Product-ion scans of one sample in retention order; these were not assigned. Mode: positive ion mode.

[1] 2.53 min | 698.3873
Product m/z	int
183.1617	30
211.1581	49
217.1314	50
268.1715	25
294.1873	21
312.2014	100
313.2042	21
318.1729	43
383.2314	16
528.3063	24

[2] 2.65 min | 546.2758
Product m/z	int
116.0908	6
136.0933	15
143.1305	7
233.1405	100
234.1419	19
261.1333	40
262.1324	10
268.1749	5
279.1430	26
376.1924	8

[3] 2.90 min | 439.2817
Product m/z	int
98.0777	3
126.0741	4
143.1355	2
183.1629	16
195.1250	5
211.1565	10
229.1664	100
230.1696	20
326.2148	54
327.2164	13

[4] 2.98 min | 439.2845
Product m/z	int
98.0809	3
126.0742	3
183.1635	21
184.1673	2
195.1250	3
211.1573	24
229.1667	100
230.1697	13
326.2154	62
327.2197	12

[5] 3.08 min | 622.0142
Product m/z	int
171.0939	24
331.9682	23
393.9757	45
413.9820	22
415.9787	24
455.9890	28
475.9985	31
477.9915	46
540.0074	100
558.0177	37

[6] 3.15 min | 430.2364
Product m/z	int
99.0649	4
102.1128	4
115.0587	9
123.1356	8
159.0812	24
160.0853	2
216.1365	100
217.1402	12
242.1496	5

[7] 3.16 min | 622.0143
Product m/z	int
171.0905	17
289.9512	21
393.9748	41
413.9800	17
415.9725	17
455.9892	30
476.0008	25
477.9916	47
540.0083	100
558.0182	26

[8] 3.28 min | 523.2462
Product m/z	int
116.0914	11
120.1009	20
136.0941	26
217.1458	100
233.1405	57
245.1394	40
246.1428	12
261.1327	66
263.1481	55
360.1934	12

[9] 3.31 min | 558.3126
Product m/z	int
120.0992	3
155.1005	3
171.1616	3
195.1262	3
199.1566	4
217.1428	4
263.1490	100
264.1533	18
360.1971	77
361.1999	19

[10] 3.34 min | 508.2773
Product m/z	int
136.0929	37
155.0982	35
183.1639	25
217.1461	65
226.1647	19
233.1392	26
244.1767	86
252.1451	36
337.2306	100
365.2256	40

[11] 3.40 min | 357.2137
Product m/z	int
99.0645	27
102.1128	12
115.0611	14
123.1369	12
143.1111	24
145.0657	43
159.0812	51
202.1205	69
216.1369	100
217.1405	14

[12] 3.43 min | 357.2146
Product m/z	int
99.0656	17
115.0593	9
123.1350	22
143.1109	33
145.0671	23
159.0810	31
202.1192	73
203.1229	11
216.1362	100
217.1387	11

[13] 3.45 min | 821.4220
Product m/z	int
155.0985	15
169.1487	81
215.1517	100
272.1704	42
338.1428	60
385.2512	23
409.2137	49
437.2074	83
438.2137	18
550.2851	19

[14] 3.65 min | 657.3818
Product m/z	int
169.1472	3
171.1635	5
195.1261	3
197.1398	4
199.1576	12
263.1500	56
264.1532	10
298.2220	3
360.1989	100
361.2003	20

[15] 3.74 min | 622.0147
Product m/z	int
318.1803	14
331.9613	21
393.9747	35
413.9803	17
415.9789	15
455.9901	26
475.9972	33
477.9909	44
540.0103	100
558.0193	26

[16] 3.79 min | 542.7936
Product m/z	int
119.1001	9
169.1464	18
197.1405	34
230.1252	25
263.1495	100
264.1523	16
296.2064	19
298.1857	14
360.1975	56
361.2003	12

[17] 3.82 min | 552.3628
Product m/z	int
183.1635	24
184.1674	3
211.1570	44
212.1614	5
229.1664	100
230.1687	12
306.2272	4
324.2380	7
342.2455	4
439.2954	2

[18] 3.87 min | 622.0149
Product m/z	int
261.1667	21
318.1867	26
331.9639	22
393.9760	34
413.9803	27
455.9893	20
475.9972	35
477.9915	47
540.0084	100
558.0173	25

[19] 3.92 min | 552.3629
Product m/z	int
183.1627	20
211.1566	44
212.1614	8
229.1666	100
230.1704	15
306.2267	6
324.2354	10
342.2462	7
439.2927	4

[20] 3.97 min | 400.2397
Product m/z	int
112.1070	31
120.1011	18
155.0973	19
169.1244	64
183.1624	18
186.1490	19
197.1137	31
214.1427	100
215.1425	17
311.1946	32

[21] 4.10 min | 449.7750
Product m/z	int
112.1075	9
169.1235	21
183.1621	15
197.1151	29
214.1417	30
311.1908	11
413.2334	28
430.2592	100
431.2635	30
441.2274	12

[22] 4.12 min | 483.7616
Product m/z	int
169.1479	82
197.1414	56
263.1482	100
264.1521	29
292.1394	23
296.2054	78
310.1449	36
360.1944	54
381.2209	25
395.2686	32

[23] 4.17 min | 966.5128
Product m/z	int
169.1482	5
263.1509	17
360.1968	100
361.2000	14
381.2213	6
409.2116	19
410.2126	6
480.2828	6
508.2785	14
509.2813	5

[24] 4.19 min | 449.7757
Product m/z	int
142.1161	10
169.1250	18
183.1652	11
197.1169	21
214.1435	27
217.1483	11
413.2345	32
430.2621	100
431.2631	24
441.2327	15

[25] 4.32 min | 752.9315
Product m/z	int
169.1472	4
183.1631	4
197.1394	4
211.1563	6
263.1490	57
264.1536	13
360.1974	100
361.1993	22
391.2365	3
537.2994	4

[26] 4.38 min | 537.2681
Product m/z	int
120.0993	17
129.1208	29
169.1487	25
217.1461	31
226.1663	45
240.1448	21
245.1397	26
263.1496	100
264.1552	20
389.2070	18

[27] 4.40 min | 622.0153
Product m/z	int
269.9475	15
289.9554	18
331.9624	18
393.9786	23
413.9796	17
455.9923	21
475.9983	24
477.9932	40
540.0100	100
558.0187	29

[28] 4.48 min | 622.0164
Product m/z	int
289.9502	13
331.9627	19
393.9768	28
413.9821	28
415.9766	12
455.9903	22
475.9981	26
477.9909	41
540.0046	100
558.0151	28

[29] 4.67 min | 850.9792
Product m/z	int
169.1487	47
183.1631	17
211.1562	23
231.1832	42
338.1422	51
409.2139	51
437.2072	100
438.2129	18
441.3118	33
550.2897	20

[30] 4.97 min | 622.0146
Product m/z	int
269.9436	15
289.9539	14
331.9654	17
393.9762	27
413.9802	18
415.9793	14
475.9996	22
477.9925	45
540.0052	100
558.0150	41

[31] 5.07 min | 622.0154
Product m/z	int
289.9578	16
331.9593	19
393.9774	22
413.9799	19
415.9764	18
455.9876	20
475.9960	21
477.9873	48
540.0082	100
558.0142	31

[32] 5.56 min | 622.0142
Product m/z	int
331.9606	32
393.9752	39
413.9825	21
415.9756	21
455.9901	22
475.9990	24
477.9922	38
540.0079	100
541.0101	28
558.0226	38

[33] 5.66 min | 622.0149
Product m/z	int
269.9457	18
331.9629	21
393.9762	31
413.9801	16
415.9778	14
455.9910	19
477.9906	37
540.0056	100
541.0134	15
558.0128	24

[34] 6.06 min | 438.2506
Product m/z	int
266.2566	17
297.2511	100
298.2541	29
303.1266	18

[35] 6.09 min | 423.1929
Product m/z	int
229.2289	16
285.2506	100

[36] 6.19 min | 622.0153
Product m/z	int
299.2705	21
331.9604	28
393.9759	20
413.9798	19
415.9787	15
455.9840	33
475.9977	30
477.9902	51
540.0080	100
558.0179	39

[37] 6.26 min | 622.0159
Product m/z	int
289.9505	18
331.9635	16
393.9757	33
413.9784	23
415.9781	16
455.9878	16
475.9938	27
477.9898	48
540.0088	100
558.0157	24

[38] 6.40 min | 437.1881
Product m/z	int
243.2425	14
261.2517	3
268.2716	10
299.2657	100
300.2690	5
303.1246	2
437.1942	10

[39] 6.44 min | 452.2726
Product m/z	int
155.0297	3
219.2220	2
237.2333	3
280.2752	13
281.2752	4
311.2677	100
312.2691	20
313.2743	3

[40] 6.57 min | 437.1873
Product m/z	int
268.2740	20
299.2662	100
303.1292	5

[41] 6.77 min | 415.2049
Product m/z	int
105.0920	11
107.1041	5
133.0836	100
134.0847	12

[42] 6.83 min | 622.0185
Product m/z	int
331.9642	22
393.9778	33
395.9701	18
413.9806	11
455.9886	15
476.0023	22
477.9897	37
540.0059	100
541.0109	18
558.0157	30

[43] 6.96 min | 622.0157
Product m/z	int
291.9469	13
329.9644	13
393.9773	34
413.9771	23
415.9785	18
455.9907	31
475.9986	26
477.9915	38
540.0074	100
558.0157	39

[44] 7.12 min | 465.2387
Product m/z	int
327.2960	100

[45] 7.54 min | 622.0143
Product m/z	int
289.9510	23
331.9643	23
393.9754	29
413.9818	18
415.9742	19
455.9909	22
475.9937	20
477.9926	40
540.0065	100
558.0186	31

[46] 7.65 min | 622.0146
Product m/z	int
289.9503	24
331.9643	20
393.9786	23
413.9811	28
415.9783	17
455.9954	18
475.9996	20
477.9910	27
540.0059	100
558.0175	26

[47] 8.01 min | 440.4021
Product m/z	int
102.1113	4
283.2730	61
284.2743	13
300.2990	13
301.2978	3
340.3281	100
341.3315	21
342.3335	3
384.3545	3

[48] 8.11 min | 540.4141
Product m/z	int
102.1108	4
123.1369	5
283.2718	51
284.2751	7
300.3015	3
340.3286	100
341.3324	22
342.3375	6
366.3403	7

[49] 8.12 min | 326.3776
Product m/z	int
119.1024	35
186.2370	100

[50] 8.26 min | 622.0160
Product m/z	int
331.9587	16
351.9644	19
393.9768	37
413.9874	16
415.9747	20
455.9849	24
475.9940	31
477.9904	41
540.0085	100
558.0146	25

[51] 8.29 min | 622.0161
Product m/z	int
269.9472	19
331.9597	28
351.9644	16
353.9567	16
393.9774	28
413.9768	17
475.9933	40
477.9929	45
540.0074	100
558.0183	38

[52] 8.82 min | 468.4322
Product m/z	int
102.1113	6
311.3023	68
312.3062	14
328.3272	14
329.3300	3
368.3579	100
369.3604	22
370.3648	3
412.3803	3

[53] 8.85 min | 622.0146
Product m/z	int
274.9404	19
351.9660	24
393.9729	29
413.9822	22
455.9895	24
475.9970	29
477.9925	43
540.0104	100
541.0114	19
558.0205	28

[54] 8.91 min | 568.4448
Product m/z	int
102.1112	4
123.1359	3
311.3020	33
312.3058	6
328.3284	3
368.3583	100
369.3601	21
370.3635	3
394.3733	5

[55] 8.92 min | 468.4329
Product m/z	int
102.1119	4
311.3024	83
312.3044	16
313.3059	2
328.3264	16
329.3324	4
368.3589	100
369.3612	29
370.3644	4
412.3843	2

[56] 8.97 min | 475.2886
Product m/z	int
251.0579	100
252.0612	13
307.1175	97
308.1207	15
363.1790	60
364.1816	13
365.1777	3

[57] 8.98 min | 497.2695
Product m/z	int
385.1668	9
441.2216	100
442.2214	28

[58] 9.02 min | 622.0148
Product m/z	int
289.9558	18
331.9623	25
393.9804	17
413.9833	18
455.9882	17
476.0009	30
477.9934	41
498.2801	16
540.0065	100
558.0240	33

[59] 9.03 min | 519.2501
Product m/z	int
251.0579	80
252.0615	11
307.1190	64
308.1223	24
363.1766	100
364.1831	27
419.2411	17

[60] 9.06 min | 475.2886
Product m/z	int
251.0569	100
252.0609	9
307.1169	94
308.1202	14
363.1778	70
364.1807	14

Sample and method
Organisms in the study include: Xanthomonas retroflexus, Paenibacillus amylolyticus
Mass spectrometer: microTOF LC
Run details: time: 24 h; medium: 50% tryptic soy agar; extract: pooled methanol, butanol and ethyl acetate
Project: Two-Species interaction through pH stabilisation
